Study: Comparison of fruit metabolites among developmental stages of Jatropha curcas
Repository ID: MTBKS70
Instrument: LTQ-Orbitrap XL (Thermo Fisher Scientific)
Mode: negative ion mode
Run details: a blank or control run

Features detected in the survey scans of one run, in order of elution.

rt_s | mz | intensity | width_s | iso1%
2728 | 389.272 | 3.0e4 | 21 | -
2728 | 199.000 | 2.3e4 | 11 | -
2729 | 311.168 | 4.1e4 | 32 | -
2729 | 705.540 | 3.9e4 | 23 | -
2729 | 387.113 | 3.2e4 | 21 | -
2731 | 724.554 | 5.9e4 | 102 | -
2731 | 735.165 | 4.3e4 | 80 | -
2731 | 577.627 | 4.0e4 | 14 | -
2731 | 865.534 | 2.8e4 | 19 | -
2733 | 188.706 | 5.4e4 | 661 | -
2733 | 1324.647 | 2.6e4 | 14 | -
2735 | 577.454 | 5.1e4 | 21 | -
2735 | 351.100 | 4.7e4 | 19 | -
2735 | 101.024 | 4.6e4 | 49 | -
2735 | 577.437 | 3.8e4 | 21 | -
2735 | 244.145 | 3.6e4 | 37 | -
2735 | 738.506 | 3.5e4 | 30 | -
2736 | 856.604 | 5.6e4 | 27 | -
2736 | 323.125 | 3.7e4 | 35 | -
2736 | 144.991 | 3.2e4 | 11 | -
2736 | 679.558 | 2.3e4 | 16 | -
2738 | 432.062 | 4.2e4 | 12 | -
2738 | 683.464 | 3.2e4 | 30 | -
2738 | 462.908 | 2.9e4 | 16 | -
2738 | 792.063 | 2.8e4 | 14 | -
2740 | 964.504 | 4.8e4 | 23 | -
2740 | 443.241 | 3.7e4 | 28 | -
2740 | 752.413 | 3.1e4 | 16 | -
2742 | 348.091 | 4.0e4 | 18 | -
2744 | 577.447 | 6.0e4 | 12 | -
2744 | 220.966 | 4.2e4 | 28 | -
2744 | 349.098 | 3.5e4 | 34 | -
2744 | 1108.661 | 3.3e4 | 19 | -
2745 | 908.728 | 5.5e4 | 18 | -
2745 | 391.287 | 5.5e4 | 239 | -
2745 | 577.569 | 4.5e4 | 12 | -
2747 | 614.255 | 4.7e4 | 16 | -
2747 | 286.949 | 4.0e4 | 32 | -
2747 | 577.298 | 3.2e4 | 9 | -
2747 | 188.674 | 2.3e4 | 14 | -
2749 | 981.743 | 3.5e4 | 12 | -
2751 | 641.569 | 3.5e4 | 14 | -
2752 | 836.356 | 4.4e4 | 101 | -
2752 | 1099.646 | 3.5e4 | 14 | -
2752 | 1137.655 | 3.2e4 | 11 | -
2754 | 1100.680 | 4.7e4 | 71 | -
2754 | 865.531 | 4.4e4 | 14 | -
2756 | 577.151 | 5.7e4 | 30 | -
2756 | 1053.286 | 4.6e4 | 76 | -
2756 | 421.117 | 4.0e4 | 16 | -
2758 | 690.217 | 2.6e4 | 19 | -
2759 | 679.399 | 4.7e4 | 133 | -
2759 | 198.019 | 2.7e4 | 19 | -
2763 | 577.422 | 4.1e4 | 16 | -
2765 | 671.230 | 3.2e4 | 14 | -
2765 | 351.100 | 3.0e4 | 16 | -
2765 | 577.173 | 2.6e4 | 12 | -
2767 | 130.992 | 4.5e4 | 37 | -
2767 | 323.125 | 3.7e4 | 32 | -
2768 | 577.064 | 3.6e4 | 14 | -
2768 | 188.677 | 2.6e4 | 14 | -
2770 | 551.252 | 6.1e4 | 122 | -
2770 | 683.463 | 4.4e4 | 32 | -
2772 | 964.503 | 5.3e4 | 14 | -
2772 | 792.050 | 3.2e4 | 21 | -
2774 | 165.954 | 4.4e4 | 18 | -
2774 | 280.982 | 3.2e4 | 16 | -
2774 | 513.300 | 3.1e4 | 18 | -
2775 | 188.710 | 5.4e4 | 793 | -
2775 | 659.463 | 5.3e4 | 118 | -
2775 | 386.075 | 4.2e4 | 11 | -
2775 | 705.540 | 3.5e4 | 14 | -
2775 | 169.014 | 3.4e4 | 28 | -
2775 | 188.677 | 2.2e4 | 16 | -
2777 | 1099.642 | 4.6e4 | 32 | -
2777 | 690.575 | 3.7e4 | 26 | -
2777 | 366.112 | 3.7e4 | 9 | -
2777 | 198.010 | 3.3e4 | 25 | -
2781 | 1041.606 | 3.9e4 | 23 | -
2781 | 266.964 | 3.6e4 | 28 | -
2782 | 577.183 | 4.5e4 | 12 | -
2784 | 577.113 | 5.1e4 | 23 | -
2784 | 223.959 | 4.8e4 | 154 | -
2784 | 1196.438 | 2.9e4 | 25 | -
2784 | 577.049 | 2.7e4 | 11 | -
2786 | 641.553 | 6.0e4 | 26 | -
2786 | 286.949 | 3.7e4 | 42 | -
2786 | 836.356 | 3.5e4 | 21 | -
2788 | 1098.640 | 5.3e4 | 156 | -
2788 | 1108.662 | 3.9e4 | 35 | -
2790 | 742.366 | 4.5e4 | 67 | -
2790 | 443.240 | 3.8e4 | 28 | -
2793 | 198.015 | 3.8e4 | 95 | -
2793 | 387.113 | 3.0e4 | 18 | -
2795 | 389.271 | 4.3e4 | 9 | -
2795 | 188.672 | 2.4e4 | 16 | -
2797 | 763.602 | 5.6e4 | 97 | -
2797 | 577.326 | 4.5e4 | 14 | -
2798 | 350.108 | 4.7e4 | 58 | -
2800 | 1137.655 | 3.4e4 | 35 | -
2800 | 1348.122 | 2.9e4 | 18 | -
2802 | 124.980 | 4.9e4 | 76 | -
2802 | 690.575 | 3.0e4 | 14 | -
2804 | 792.057 | 3.5e4 | 16 | -
2804 | 462.909 | 3.3e4 | 14 | -
2805 | 366.112 | 4.1e4 | 71 | -
2805 | 729.234 | 3.6e4 | 27 | -
2807 | 323.125 | 4.6e4 | 18 | -
2809 | 1148.692 | 4.8e4 | 108 | -
2809 | 399.024 | 4.0e4 | 41 | -
2809 | 856.604 | 3.8e4 | 39 | -
2809 | 577.083 | 3.5e4 | 12 | -
2811 | 577.226 | 4.0e4 | 12 | -
2812 | 349.098 | 3.5e4 | 18 | -
2814 | 865.531 | 3.9e4 | 12 | -
2814 | 752.414 | 3.8e4 | 28 | -
2814 | 716.223 | 3.4e4 | 74 | -
2814 | 690.217 | 3.3e4 | 18 | -
2816 | 523.330 | 3.5e4 | 14 | -
2823 | 577.212 | 4.5e4 | 19 | -
2823 | 513.303 | 3.7e4 | 39 | -
2825 | 530.965 | 5.1e4 | 19 | -
2825 | 244.145 | 3.9e4 | 95 | -
2825 | 577.251 | 3.8e4 | 14 | -
2827 | 700.209 | 6.1e4 | 32 | -
2828 | 577.413 | 4.5e4 | 18 | -
2828 | 868.293 | 3.1e4 | 12 | -
2830 | 577.307 | 4.3e4 | 23 | -
2832 | 577.288 | 5.3e4 | 39 | -
2832 | 513.308 | 4.4e4 | 14 | -
2832 | 577.196 | 3.3e4 | 12 | -
2832 | 1067.698 | 2.7e4 | 23 | -
2835 | 661.398 | 4.5e4 | 37 | -
2835 | 321.173 | 3.9e4 | 49 | -
2835 | 222.963 | 3.5e4 | 19 | -
2835 | 614.229 | 2.8e4 | 14 | -
2837 | 577.277 | 5.1e4 | 12 | -
2837 | 836.356 | 4.2e4 | 30 | -
2837 | 827.581 | 3.2e4 | 19 | -
2839 | 1036.838 | 4.8e4 | 69 | -
2839 | 681.552 | 3.7e4 | 18 | -
2841 | 789.608 | 3.2e4 | 18 | -
2841 | 777.552 | 3.1e4 | 16 | -
2841 | 125.024 | 3.1e4 | 11 | -
2841 | 339.199 | 3.0e4 | 12 | -
2843 | 1100.677 | 4.0e4 | 23 | -
2843 | 421.117 | 2.8e4 | 11 | -
2844 | 1099.645 | 3.2e4 | 12 | -
2846 | 735.165 | 5.4e4 | 32 | -
2846 | 407.264 | 3.9e4 | 34 | -
2848 | 577.108 | 4.9e4 | 32 | -
2848 | 577.066 | 4.0e4 | 19 | -
2850 | 188.711 | 5.6e4 | 776 | -
2851 | 443.927 | 5.2e4 | 39 | -
2851 | 551.253 | 4.9e4 | 78 | -
2851 | 399.024 | 3.8e4 | 19 | -
2851 | 830.320 | 2.8e4 | 21 | -
2853 | 729.234 | 3.4e4 | 18 | -
2853 | 577.274 | 2.9e4 | 11 | -
2855 | 160.954 | 4.5e4 | 12 | -
2855 | 1197.645 | 4.0e4 | 21 | -
2855 | 280.982 | 3.9e4 | 21 | -
2855 | 853.578 | 3.5e4 | 14 | -
2857 | 348.093 | 4.5e4 | 14 | -
2857 | 577.235 | 4.0e4 | 25 | -
2857 | 391.287 | 3.7e4 | 21 | -
2857 | 679.399 | 3.7e4 | 12 | -
2857 | 188.735 | 3.3e4 | 95 | -
2857 | 198.015 | 3.0e4 | 21 | -
2857 | 188.740 | 2.8e4 | 37 | -
2858 | 323.126 | 4.5e4 | 32 | -
2858 | 577.314 | 3.7e4 | 11 | -
2858 | 297.152 | 3.0e4 | 12 | -
2858 | 1109.664 | 2.8e4 | 9 | -
2858 | 462.909 | 2.8e4 | 18 | -
2858 | 220.967 | 2.5e4 | 12 | -
2860 | 386.074 | 3.3e4 | 18 | -
2860 | 866.537 | 3.2e4 | 19 | -
2862 | 350.108 | 6.1e4 | 28 | -
2862 | 411.097 | 5.0e4 | 55 | -
2862 | 624.277 | 5.0e4 | 28 | -
2862 | 421.117 | 4.2e4 | 28 | -
2862 | 577.221 | 4.0e4 | 25 | -
2862 | 792.049 | 3.3e4 | 58 | -
2864 | 413.263 | 5.6e4 | 27 | -
2864 | 264.967 | 4.8e4 | 34 | -
2864 | 1137.653 | 4.6e4 | 118 | -
2864 | 777.555 | 3.9e4 | 21 | -
2864 | 495.345 | 3.1e4 | 21 | -
2864 | 180.989 | 2.8e4 | 16 | -
2866 | 1098.640 | 4.4e4 | 30 | -
2866 | 577.184 | 4.3e4 | 16 | -
2866 | 1323.655 | 3.5e4 | 14 | -
2867 | 1053.283 | 3.9e4 | 14 | -
2867 | 188.678 | 2.6e4 | 34 | -
2869 | 733.499 | 5.3e4 | 90 | -
2869 | 629.229 | 3.2e4 | 14 | -
2871 | 577.045 | 5.9e4 | 14 | -
2871 | 165.954 | 3.0e4 | 12 | -
2873 | 286.948 | 3.3e4 | 34 | -
2874 | 577.210 | 4.6e4 | 14 | -
2874 | 577.122 | 3.2e4 | 30 | -
2876 | 577.074 | 4.6e4 | 39 | -
2876 | 852.603 | 4.2e4 | 67 | -
2876 | 641.570 | 3.1e4 | 19 | -
2878 | 1100.680 | 4.4e4 | 21 | -
2878 | 577.185 | 4.1e4 | 35 | -
2878 | 801.528 | 3.1e4 | 11 | -
2880 | 661.398 | 3.2e4 | 37 | -
2881 | 218.958 | 5.6e4 | 12 | -
2881 | 577.138 | 5.2e4 | 39 | -
2881 | 827.579 | 3.7e4 | 16 | -
2881 | 472.451 | 2.7e4 | 21 | -
2881 | 288.946 | 2.3e4 | 11 | -
2883 | 215.032 | 5.5e4 | 21 | -
2883 | 325.183 | 5.3e4 | 55 | -
2885 | 188.711 | 5.2e4 | 725 | -
2885 | 198.009 | 3.5e4 | 37 | -
2887 | 407.264 | 4.8e4 | 16 | -
2887 | 1041.608 | 4.3e4 | 35 | -
2887 | 321.173 | 3.9e4 | 32 | -
2887 | 614.229 | 3.9e4 | 35 | -
2887 | 220.967 | 3.7e4 | 14 | -
2887 | 188.673 | 2.4e4 | 18 | -
2888 | 1108.664 | 5.4e4 | 16 | -
2888 | 351.100 | 4.4e4 | 21 | -
2888 | 220.965 | 3.7e4 | 32 | -
2888 | 836.357 | 2.9e4 | 27 | -
2890 | 706.574 | 4.0e4 | 23 | -
2890 | 577.230 | 3.3e4 | 23 | -
2892 | 577.087 | 5.3e4 | 16 | -
2892 | 577.065 | 3.9e4 | 23 | -
2894 | 690.216 | 5.4e4 | 80 | -
2894 | 577.294 | 4.4e4 | 18 | -
2896 | 577.037 | 5.5e4 | 14 | -
2896 | 577.025 | 4.9e4 | 12 | 64
2896 | 439.262 | 4.2e4 | 18 | -
2896 | 477.324 | 3.3e4 | 18 | -
2897 | 728.270 | 5.5e4 | 18 | -
2897 | 1139.719 | 5.3e4 | 37 | -
2897 | 641.555 | 3.6e4 | 27 | -
2899 | 577.244 | 4.5e4 | 18 | -
2899 | 431.219 | 3.1e4 | 27 | -
2901 | 323.125 | 4.3e4 | 35 | -
2901 | 577.051 | 3.6e4 | 19 | -
2901 | 939.553 | 3.3e4 | 23 | -
2901 | 1053.292 | 3.1e4 | 12 | -
2903 | 577.304 | 4.4e4 | 19 | -
2903 | 349.098 | 3.9e4 | 48 | -
2903 | 716.224 | 3.5e4 | 25 | -
2903 | 868.296 | 3.4e4 | 18 | -
2906 | 350.108 | 5.9e4 | 74 | -
2910 | 827.580 | 5.3e4 | 16 | -
2910 | 351.100 | 4.3e4 | 16 | -
2910 | 1108.662 | 3.4e4 | 18 | -
2911 | 124.980 | 4.9e4 | 95 | -
2911 | 742.366 | 3.7e4 | 28 | -
2911 | 573.321 | 3.3e4 | 12 | -
2911 | 1324.650 | 2.9e4 | 14 | -
2913 | 485.281 | 3.4e4 | 48 | -
2915 | 1033.839 | 2.5e4 | 12 | -
2917 | 230.985 | 4.3e4 | 74 | -
2917 | 218.965 | 3.3e4 | 19 | -
2917 | 280.982 | 2.2e4 | 12 | -
2919 | 1423.142 | 3.5e4 | 19 | -
2919 | 208.057 | 2.7e4 | 12 | -
2920 | 577.241 | 4.8e4 | 11 | -
2920 | 321.173 | 4.5e4 | 62 | -
2920 | 928.288 | 3.8e4 | 51 | -
2920 | 893.318 | 3.8e4 | 14 | -
2920 | 407.264 | 3.5e4 | 28 | -
2922 | 994.684 | 3.7e4 | 44 | -
2922 | 1009.577 | 3.6e4 | 46 | -
2922 | 1148.694 | 3.4e4 | 39 | -
2924 | 323.125 | 3.8e4 | 19 | -
2924 | 327.948 | 2.1e4 | 7 | -
2926 | 433.235 | 4.1e4 | 25 | -
2926 | 868.295 | 2.9e4 | 12 | -
2926 | 792.081 | 2.9e4 | 18 | -
2927 | 728.270 | 5.1e4 | 119 | -
2927 | 1196.437 | 4.0e4 | 37 | -
2927 | 679.399 | 3.6e4 | 19 | -
2929 | 188.707 | 5.3e4 | 535 | -
2929 | 716.223 | 3.6e4 | 25 | -
2931 | 690.574 | 5.1e4 | 57 | -
2933 | 699.534 | 2.7e4 | 23 | -
2934 | 683.463 | 4.1e4 | 14 | -
2934 | 573.067 | 3.5e4 | 28 | -
2934 | 1320.125 | 3.5e4 | 16 | 100
2934 | 198.020 | 3.3e4 | 62 | -
2934 | 112.985 | 2.4e4 | 16 | -
2936 | 577.053 | 4.6e4 | 12 | -
2936 | 577.035 | 4.3e4 | 25 | -
2936 | 1109.853 | 3.6e4 | 42 | -
2938 | 777.553 | 4.2e4 | 32 | -
2938 | 641.556 | 3.8e4 | 21 | -
2938 | 573.322 | 2.8e4 | 18 | -
2940 | 1017.357 | 3.9e4 | 25 | -
2940 | 624.277 | 3.7e4 | 41 | -
2940 | 1418.127 | 3.3e4 | 11 | -
2940 | 1140.724 | 2.9e4 | 30 | -
2942 | 752.414 | 5.2e4 | 98 | -
2942 | 445.238 | 4.0e4 | 48 | -
2942 | 577.109 | 3.8e4 | 16 | -
2943 | 1099.676 | 5.4e4 | 83 | -
2943 | 1053.284 | 3.6e4 | 48 | -
2945 | 443.927 | 6.2e4 | 51 | -
2945 | 577.181 | 4.3e4 | 16 | -
2947 | 395.110 | 5.6e4 | 11 | -
2947 | 953.745 | 4.0e4 | 21 | -
2947 | 1322.124 | 3.4e4 | 14 | -
2947 | 462.908 | 3.3e4 | 19 | -
2947 | 717.583 | 2.6e4 | 12 | -
2949 | 551.252 | 3.9e4 | 37 | -
2949 | 439.262 | 3.0e4 | 51 | -
2950 | 366.112 | 6.2e4 | 30 | -
2950 | 1419.127 | 4.0e4 | 12 | -
2952 | 323.125 | 4.4e4 | 44 | -
2952 | 763.587 | 4.1e4 | 62 | -
2952 | 577.363 | 3.9e4 | 12 | -
2954 | 165.954 | 3.1e4 | 42 | -
2954 | 742.365 | 3.0e4 | 18 | -
2954 | 220.966 | 2.9e4 | 11 | -
2954 | 188.680 | 2.8e4 | 34 | -
2956 | 577.266 | 4.7e4 | 41 | -
2956 | 421.117 | 4.4e4 | 18 | -
2956 | 1010.580 | 3.2e4 | 23 | -
2956 | 1141.491 | 2.8e4 | 11 | -
2957 | 411.097 | 2.9e4 | 39 | -
2959 | 697.293 | 3.2e4 | 16 | -
2959 | 1109.664 | 3.1e4 | 18 | -
2959 | 1041.635 | 2.5e4 | 9 | -
2961 | 577.299 | 5.3e4 | 25 | -
2961 | 865.547 | 5.1e4 | 35 | -
2963 | 573.322 | 3.1e4 | 14 | -
2963 | 1100.679 | 3.1e4 | 19 | -
2964 | 577.182 | 5.1e4 | 16 | -
2966 | 834.360 | 4.9e4 | 23 | -
2966 | 577.226 | 4.6e4 | 27 | -
2966 | 265.147 | 3.7e4 | 73 | -
2966 | 124.980 | 3.1e4 | 18 | -
2968 | 577.248 | 4.4e4 | 28 | -
2968 | 1138.657 | 2.9e4 | 21 | -
2970 | 577.239 | 5.8e4 | 23 | -
2970 | 485.281 | 4.2e4 | 44 | -
2970 | 780.592 | 4.2e4 | 19 | -
2972 | 351.100 | 4.7e4 | 25 | -
2972 | 853.606 | 3.7e4 | 37 | -
2972 | 755.524 | 3.2e4 | 23 | -
2972 | 188.735 | 2.6e4 | 19 | -
2973 | 641.554 | 4.6e4 | 42 | -
2973 | 577.277 | 4.3e4 | 27 | -
2973 | 964.505 | 4.2e4 | 9 | -
2975 | 577.349 | 5.6e4 | 25 | -
2975 | 577.310 | 4.8e4 | 19 | -
2975 | 829.543 | 3.7e4 | 25 | -
2977 | 755.570 | 5.6e4 | 35 | -
2977 | 577.437 | 4.6e4 | 18 | -
2977 | 863.555 | 4.5e4 | 16 | -
2977 | 1125.665 | 3.5e4 | 19 | -
2977 | 797.570 | 3.0e4 | 30 | -
2979 | 551.253 | 4.5e4 | 28 | -
2979 | 1011.574 | 3.9e4 | 23 | -
2980 | 868.295 | 4.4e4 | 21 | -
2980 | 515.298 | 3.6e4 | 23 | -
2982 | 690.575 | 5.0e4 | 36 | -
2982 | 433.234 | 2.7e4 | 12 | -
2984 | 1025.770 | 5.2e4 | 18 | 97
2984 | 1110.856 | 4.2e4 | 25 | -
2984 | 733.500 | 4.0e4 | 80 | -
2984 | 395.110 | 3.9e4 | 30 | -
2984 | 1148.693 | 3.2e4 | 27 | -
2986 | 1068.656 | 3.7e4 | 9 | -
2987 | 517.259 | 3.1e4 | 25 | -
2987 | 220.966 | 3.0e4 | 14 | -
2989 | 523.329 | 3.1e4 | 36 | -
2989 | 115.003 | 2.3e4 | 18 | -
2991 | 1382.103 | 3.9e4 | 48 | -
2991 | 1108.662 | 3.3e4 | 16 | -
2995 | 706.573 | 5.9e4 | 44 | -
2995 | 223.959 | 4.6e4 | 215 | -
2996 | 863.555 | 6.0e4 | 12 | -
2996 | 230.986 | 3.7e4 | 16 | -
2996 | 1403.135 | 3.4e4 | 14 | -
2998 | 323.125 | 5.2e4 | 14 | -
2998 | 577.018 | 5.1e4 | 20 | -
2998 | 1053.283 | 4.9e4 | 12 | -
2998 | 1394.114 | 4.2e4 | 69 | -
2998 | 577.158 | 4.2e4 | 21 | -
3000 | 624.278 | 3.6e4 | 50 | -
3002 | 577.081 | 6.1e4 | 12 | -
3002 | 865.546 | 5.3e4 | 16 | -
3002 | 629.230 | 2.5e4 | 14 | -
3003 | 755.557 | 4.7e4 | 23 | -
3005 | 577.144 | 6.1e4 | 14 | -
3005 | 130.992 | 4.7e4 | 94 | -
3005 | 706.544 | 3.8e4 | 12 | -
3005 | 199.079 | 3.8e4 | 27 | -
3007 | 440.286 | 4.3e4 | 37 | -
3007 | 1383.105 | 4.1e4 | 9 | -
